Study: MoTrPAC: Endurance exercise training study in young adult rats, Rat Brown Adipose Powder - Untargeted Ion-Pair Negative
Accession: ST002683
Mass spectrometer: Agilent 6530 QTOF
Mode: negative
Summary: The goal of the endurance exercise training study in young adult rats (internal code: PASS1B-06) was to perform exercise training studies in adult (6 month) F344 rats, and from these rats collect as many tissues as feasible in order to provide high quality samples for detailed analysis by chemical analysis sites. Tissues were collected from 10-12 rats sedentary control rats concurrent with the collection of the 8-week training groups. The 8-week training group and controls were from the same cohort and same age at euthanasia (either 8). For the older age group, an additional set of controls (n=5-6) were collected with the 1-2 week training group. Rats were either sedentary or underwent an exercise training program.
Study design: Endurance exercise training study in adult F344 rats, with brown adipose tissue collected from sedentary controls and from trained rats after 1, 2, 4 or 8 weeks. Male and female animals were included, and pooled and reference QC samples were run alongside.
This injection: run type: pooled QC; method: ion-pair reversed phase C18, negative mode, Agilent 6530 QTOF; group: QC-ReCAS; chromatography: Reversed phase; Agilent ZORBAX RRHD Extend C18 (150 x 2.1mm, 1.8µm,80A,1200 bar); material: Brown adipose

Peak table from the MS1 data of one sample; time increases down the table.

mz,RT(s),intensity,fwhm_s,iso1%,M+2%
404.034,407,2.8e3,5,-,-
472.933,407,2.6e3,9,-,-
450.948,407,2.6e3,8,-,-
228.965,407,2.5e3,8,-,-
324.941,407,2.5e3,7,-,-
752.993,407,2.2e3,6,-,-
678.972,407,2.2e3,8,-,-
648.958,407,2.2e3,5,-,-
454.958,407,2.1e3,7,-,-
502.928,407,1.9e3,5,-,-
312.949,407,1.8e3,4,-,-
401.019,408,6.7e3,5,-,-
373.024,408,6.3e3,5,-,-
319.017,408,3.8e3,4,-,-
485.014,408,3.7e3,5,-,-
388.935,408,2.9e3,6,-,-
446.994,408,2.7e3,13,-,-
513.014,408,2.6e3,6,-,-
455.027,408,2.5e3,5,-,-
610.981,408,2.5e3,5,-,-
418.956,408,2.1e3,8,-,-
218.981,409,8.0e3,6,-,-
379.039,409,7.8e3,5,-,-
387.058,409,7.8e3,4,-,-
300.985,409,6.8e3,5,-,-
491.033,409,5.4e3,6,-,-
469.055,409,5.1e3,6,-,-
417.049,409,5.0e3,6,-,-
352.956,409,4.4e3,5,-,-
354.994,409,4.2e3,4,-,-
376.976,409,4.1e3,7,-,-
445.047,409,4.0e3,4,-,-
263.009,409,4.0e3,4,-,-
160.999,409,3.6e3,8,-,-
330.980,409,3.3e3,7,-,-
506.996,409,3.0e3,8,-,-
436.950,409,2.9e3,10,-,-
499.053,409,2.8e3,4,-,-
587.015,409,2.5e3,5,-,-
641.012,409,2.4e3,8,-,-
500.967,409,2.3e3,9,-,-
194.937,409,2.3e3,18,-,-
174.992,409,2.2e3,5,-,-
582.959,409,1.9e3,26,-,-
560.964,409,1.9e3,4,-,-
603.032,409,1.8e3,5,-,-
425.034,410,7.0e3,6,-,-
426.076,410,6.3e3,6,-,-
467.022,410,5.7e3,6,-,-
382.988,410,5.2e3,8,-,-
349.079,410,4.4e3,5,-,-
464.990,410,3.8e3,8,-,-
320.968,410,3.1e3,4,-,-
220.977,410,3.0e3,6,-,-
267.047,410,2.6e3,4,-,-
507.037,410,2.6e3,12,-,-
311.072,410,2.6e3,4,-,-
583.031,410,2.5e3,4,-,-
384.981,410,2.4e3,8,-,-
393.075,410,2.2e3,4,-,-
265.006,410,1.9e3,4,-,-
516.038,410,1.9e3,8,-,-
448.066,411,3.2e3,6,-,-
326.984,411,2.0e3,11,-,-
189.041,412,7.0e3,6,-,-
454.088,412,3.8e3,4,-,-
530.073,412,3.5e3,4,-,-
522.054,412,2.8e3,7,-,-
272.089,413,7.9e3,5,-,-
344.059,413,5.9e3,5,-,-
100.934,413,5.8e3,14,-,-
158.845,413,5.5e3,5,-,-
162.841,413,5.0e3,5,-,-
1001.921,413,5.0e3,6,-,-
182.826,413,4.7e3,5,-,-
431.965,413,4.3e3,5,-,-
999.922,413,4.0e3,7,34,-
403.957,413,3.3e3,6,-,-
401.960,413,2.9e3,8,-,-
184.823,413,2.3e3,4,-,-
133.924,413,1.8e3,7,-,-
478.090,414,7.9e3,6,-,-
426.032,414,7.8e3,8,-,-
410.062,414,7.8e3,7,25,-
651.105,414,7.3e3,6,26,20
657.124,414,6.8e3,6,27,-
409.985,414,6.1e3,5,-,-
407.991,414,5.3e3,4,-,-
325.992,414,5.2e3,7,-,-
613.160,414,5.0e3,4,32,-
673.090,414,4.6e3,6,-,-
429.968,414,4.5e3,5,-,-
163.897,414,4.3e3,8,-,-
361.996,414,4.1e3,7,38,45
958.184,414,3.5e3,4,-,-
143.913,414,3.4e3,6,-,-
480.020,414,3.4e3,10,-,-
1002.152,414,2.8e3,4,-,-
980.169,414,2.7e3,4,-,-
964.206,414,2.4e3,4,-,-
464.054,414,2.4e3,18,-,-
679.107,414,2.3e3,6,-,-
601.106,414,2.3e3,8,-,-
669.081,414,2.2e3,4,-,-
749.078,414,2.2e3,5,-,-
442.000,414,2.0e3,5,-,-
338.066,414,2.0e3,7,-,-
590.032,414,2.0e3,7,-,-
514.049,414,2.0e3,5,-,-
936.199,414,2.0e3,4,-,-
974.144,414,1.9e3,5,-,-
952.160,414,1.9e3,4,-,-
350.041,415,8.0e3,7,21,-
508.029,415,5.8e3,8,-,-
166.018,415,5.6e3,6,-,-
407.016,415,5.5e3,8,-,-
165.894,415,5.1e3,7,-,-
432.044,415,4.5e3,8,-,-
427.987,415,3.6e3,7,-,-
448.017,415,3.2e3,8,-,-
516.045,415,1.9e3,7,-,-
391.054,416,5.6e3,8,-,-
413.037,416,4.7e3,7,-,-
458.038,416,2.7e3,17,-,-
562.027,416,2.7e3,14,-,-
489.025,416,2.4e3,8,-,-
201.906,417,2.0e3,9,-,-
467.974,417,1.9e3,9,-,-
288.121,418,2.2e3,6,-,-
171.026,418,2.0e3,9,-,-
483.968,418,1.9e3,6,-,-
385.025,419,6.5e3,16,-,-
446.097,419,1.9e3,10,-,-
540.974,420,3.0e3,6,-,-
290.958,420,2.1e3,8,-,-
545.016,420,1.8e3,9,-,-
296.974,420,1.8e3,10,-,-
352.948,421,2.1e3,24,-,-
536.962,421,1.8e3,12,-,-
350.109,422,2.8e3,5,-,-
372.958,422,1.9e3,9,-,-
96.970,423,3.2e3,21,-,-
618.922,423,1.9e3,13,-,-
353.953,423,1.8e3,11,-,-
258.992,424,3.3e3,22,-,-
476.964,424,2.9e3,32,-,-
490.987,424,2.2e3,13,-,-
494.934,425,2.1e3,31,-,-
600.954,425,2.1e3,21,-,-
616.930,425,2.0e3,16,-,-
229.012,425,2.0e3,14,-,-
499.986,425,1.8e3,28,-,-
326.981,425,1.8e3,16,-,-
440.963,426,4.5e3,9,-,-
237.951,426,3.0e3,12,-,-
368.154,426,2.9e3,16,-,-
483.962,426,2.8e3,9,-,-
311.015,426,2.2e3,8,-,-
574.951,426,2.1e3,6,-,-
437.930,426,2.0e3,16,-,-
443.947,426,1.9e3,22,-,-
592.944,426,1.8e3,11,-,-
522.969,427,5.2e3,16,-,-
434.952,427,4.4e3,51,29,-
334.978,427,3.6e3,22,-,-
669.005,427,1.9e3,11,-,-
238.970,427,1.8e3,27,-,-
392.966,428,4.0e3,80,-,-
562.984,428,3.1e3,15,-,-
173.014,428,2.7e3,19,-,-
341.998,428,2.0e3,18,-,-
192.960,428,2.0e3,14,-,-
374.930,428,1.9e3,36,-,-
235.979,428,1.9e3,61,-,-
212.925,428,1.8e3,10,-,-
236.972,429,7.9e3,82,-,-
516.956,429,6.1e3,37,-,-
358.949,429,4.1e3,17,-,-
574.962,429,2.2e3,6,-,-
178.019,430,2.8e3,4,-,-
121.945,431,2.1e3,13,-,-
803.023,431,2.0e3,8,-,-
576.032,432,5.5e3,6,-,-
638.024,432,5.4e3,7,-,-
698.079,432,5.2e3,7,32,45
601.078,432,4.6e3,5,44,-
954.614,432,4.3e3,5,74,-
468.131,432,4.1e3,6,-,-
802.031,432,4.0e3,7,-,-
603.048,432,3.0e3,7,-,-
1064.627,432,2.8e3,3,-,-
842.072,432,2.6e3,6,-,-
673.097,432,2.6e3,7,-,-
892.121,432,2.4e3,4,-,-
730.088,432,2.3e3,5,-,-
766.087,432,2.1e3,6,-,-
834.116,432,2.0e3,5,-,-
1023.618,432,2.0e3,5,-,-
963.157,432,1.8e3,4,-,-
902.093,432,1.8e3,5,-,-
1015.639,433,6.9e3,5,73,-
726.042,433,5.2e3,7,38,-
782.060,433,4.4e3,7,-,-
820.092,433,3.4e3,6,-,-
651.134,433,2.7e3,5,-,-
578.030,433,2.5e3,8,-,-
1012.633,433,2.5e3,6,85,-
932.632,433,2.5e3,4,-,-
800.024,433,2.2e3,6,-,-
826.107,433,2.1e3,7,-,-
718.021,433,2.0e3,7,-,-
655.994,433,2.0e3,8,-,-
116.973,434,2.4e3,11,-,-
559.027,434,2.3e3,6,-,-
829.080,434,1.9e3,6,-,-
119.948,435,5.3e3,13,-,-
600.959,435,2.1e3,12,-,-
985.155,438,1.8e3,5,-,-
378.908,438,1.8e3,17,-,-
419.956,438,1.8e3,31,-,-
565.961,439,1.8e3,7,-,-
383.985,440,4.5e3,16,-,-
222.953,440,4.4e3,7,-,-
225.928,440,2.1e3,11,-,-
407.022,441,4.6e3,8,-,-
301.982,441,4.5e3,18,-,-
404.048,441,3.5e3,9,-,-
344.027,441,1.9e3,11,-,-
237.953,442,3.6e3,24,-,-
519.932,442,2.2e3,19,-,-
477.947,442,1.8e3,13,-,-
587.004,443,6.7e3,16,23,-
474.969,443,4.8e3,55,27,-
589.979,443,2.3e3,16,-,-
601.936,443,2.1e3,31,-,-
574.956,443,2.0e3,7,-,-
416.981,444,6.7e3,35,-,-
425.973,444,5.7e3,16,-,-
628.992,444,2.8e3,16,50,-
484.975,444,2.3e3,16,-,-
179.964,444,1.9e3,21,-,-
437.929,444,1.8e3,10,-,-
347.012,445,5.1e3,9,-,-
622.974,445,3.8e3,17,35,-
540.970,445,3.5e3,34,-,-
382.989,445,2.3e3,13,-,-
541.973,445,2.2e3,12,-,-
525.944,445,2.1e3,13,-,-
669.007,445,1.9e3,14,-,-
158.940,445,1.9e3,35,-,-
142.021,445,1.8e3,27,-,-
469.029,446,5.9e3,28,21,-
440.968,446,5.8e3,38,33,49
400.980,446,5.1e3,54,-,-
318.976,446,3.4e3,56,-,-
538.998,446,3.1e3,37,-,-
300.010,446,2.7e3,54,-,-
476.960,446,2.1e3,20,-,-
551.032,446,2.0e3,28,-,-
598.959,447,4.1e3,51,-,-
556.970,447,4.0e3,54,-,-
680.962,447,3.3e3,18,-,-
501.959,447,2.9e3,35,-,-
558.959,447,2.4e3,40,-,-
576.936,447,2.3e3,43,-,-
472.003,447,2.2e3,30,-,-
704.977,447,2.1e3,36,-,-
582.957,447,2.0e3,20,-,-
277.182,447,1.9e3,31,-,-
638.972,447,1.9e3,13,-,-
443.944,447,1.8e3,22,-,-
518.954,448,3.3e3,29,-,-
564.975,448,2.0e3,11,-,-
464.015,448,1.9e3,38,-,-
220.995,448,1.9e3,8,-,-
425.032,449,2.5e3,26,-,-
562.976,449,2.4e3,10,-,-
606.970,449,2.2e3,8,-,-
342.997,450,6.1e3,7,-,-
384.986,450,3.8e3,10,-,-
565.973,450,1.8e3,11,-,-
195.025,450,1.8e3,4,-,-
187.982,451,8.1e3,6,-,-
103.005,451,7.2e3,5,-,-
189.008,451,6.7e3,6,-,-
425.000,451,6.3e3,9,-,-
115.997,451,5.1e3,7,-,-
507.003,451,4.9e3,8,-,-
349.013,451,4.8e3,7,-,-
466.990,451,4.7e3,6,-,-
185.007,451,4.3e3,6,-,-
431.015,451,4.3e3,7,-,-
437.006,451,3.8e3,8,-,-
524.972,451,3.4e3,25,-,-
439.980,451,3.4e3,6,-,-
271.011,451,3.2e3,6,-,-
360.972,451,3.0e3,7,-,-
393.013,451,2.7e3,12,-,-
513.016,451,2.5e3,7,-,-
444.972,451,2.5e3,13,-,-
542.974,451,2.4e3,5,-,-
560.952,451,2.4e3,10,-,-
103.041,451,2.3e3,29,-,-
288.984,451,2.1e3,5,-,-
191.983,451,2.0e3,6,-,-
206.982,451,1.9e3,5,-,-
355.005,452,6.2e3,5,-,-
113.023,452,6.1e3,7,-,-
313.990,452,4.9e3,9,-,-
442.973,452,4.8e3,9,-,-
468.986,452,3.6e3,6,-,-
600.965,452,2.8e3,7,-,-
343.031,452,2.6e3,28,-,-
534.969,452,2.0e3,9,-,-
469.961,452,1.9e3,9,-,-
432.113,453,5.8e3,8,-,-
311.016,453,5.6e3,10,-,-
87.009,453,3.4e3,7,-,-
484.965,453,2.3e3,5,-,-
171.987,453,2.1e3,9,-,-
349.046,453,2.0e3,12,-,-
450.034,453,1.9e3,15,-,-
435.087,454,4.7e3,6,-,-
394.962,454,2.3e3,28,-,-
514.118,454,1.9e3,14,-,-
254.965,454,1.8e3,21,-,-
395.992,454,1.8e3,14,-,-
490.987,455,4.2e3,22,-,-
408.987,455,3.5e3,23,-,-
415.002,455,3.3e3,11,-,-
497.003,455,3.3e3,7,-,-
236.948,455,2.0e3,10,-,-
382.986,456,2.8e3,16,-,-
572.991,456,2.6e3,13,-,-
438.970,456,1.9e3,14,-,-
215.185,457,3.1e3,23,-,-
377.968,457,2.3e3,15,-,-
499.983,457,2.1e3,24,-,-
593.019,457,2.0e3,15,-,-
201.999,457,1.9e3,4,-,-
419.956,457,1.9e3,19,-,-
456.995,458,4.9e3,53,-,-
401.959,458,3.0e3,7,-,-
185.043,458,2.9e3,16,-,-
292.991,458,2.5e3,6,-,-
481.986,458,2.4e3,46,-,-
310.203,458,2.3e3,46,-,-
374.931,458,2.0e3,17,-,-
119.036,458,2.0e3,42,-,-
450.978,458,2.0e3,9,-,-
388.021,458,1.9e3,6,-,-
621.002,458,1.8e3,28,-,-
374.993,459,7.0e3,57,-,-
540.971,459,3.7e3,13,31,-
378.188,459,3.4e3,15,-,-
358.956,459,3.0e3,15,-,-
424.001,459,2.8e3,53,-,-
536.177,459,2.5e3,14,-,-
199.024,459,2.1e3,4,-,-
436.949,459,2.1e3,32,-,-
364.963,459,1.9e3,21,-,-
359.029,459,1.9e3,11,-,-
366.996,459,1.9e3,13,-,-
218.981,459,1.8e3,20,-,-
472.147,460,2.9e3,14,32,59
368.155,460,2.2e3,10,-,-
640.950,460,1.8e3,15,-,-
390.144,461,4.3e3,20,-,-
511.018,461,3.5e3,14,-,-
604.974,461,3.5e3,16,-,-
382.013,461,3.0e3,18,-,-
429.014,461,2.9e3,34,-,-
467.020,461,2.8e3,12,-,-
680.959,461,2.3e3,17,-,-
494.931,461,2.1e3,12,-,-
475.123,461,2.1e3,17,-,-
682.957,461,1.9e3,15,-,-
381.164,461,1.8e3,16,-,-
296.185,462,7.0e3,15,27,-
372.171,462,5.6e3,18,-,-
483.963,462,3.0e3,21,-,-
464.992,462,2.5e3,25,-,-
549.965,462,2.3e3,18,-,-
460.191,462,2.1e3,15,-,-
300.983,462,2.0e3,26,-,-
128.951,462,2.0e3,25,-,-
580.986,463,6.6e3,17,23,-
454.174,463,5.6e3,14,21,-
343.971,463,4.6e3,19,-,-
176.989,463,4.3e3,15,-,-
131.946,463,3.3e3,27,-,-
562.985,463,3.3e3,15,-,-
628.992,463,3.0e3,15,45,-
669.004,463,2.3e3,16,-,-
443.948,463,2.3e3,9,-,-
600.956,463,2.2e3,13,-,-
592.948,463,1.8e3,14,-,-
564.985,463,1.8e3,12,-,-
482.984,464,4.2e3,54,-,-
457.149,464,3.1e3,14,-,-
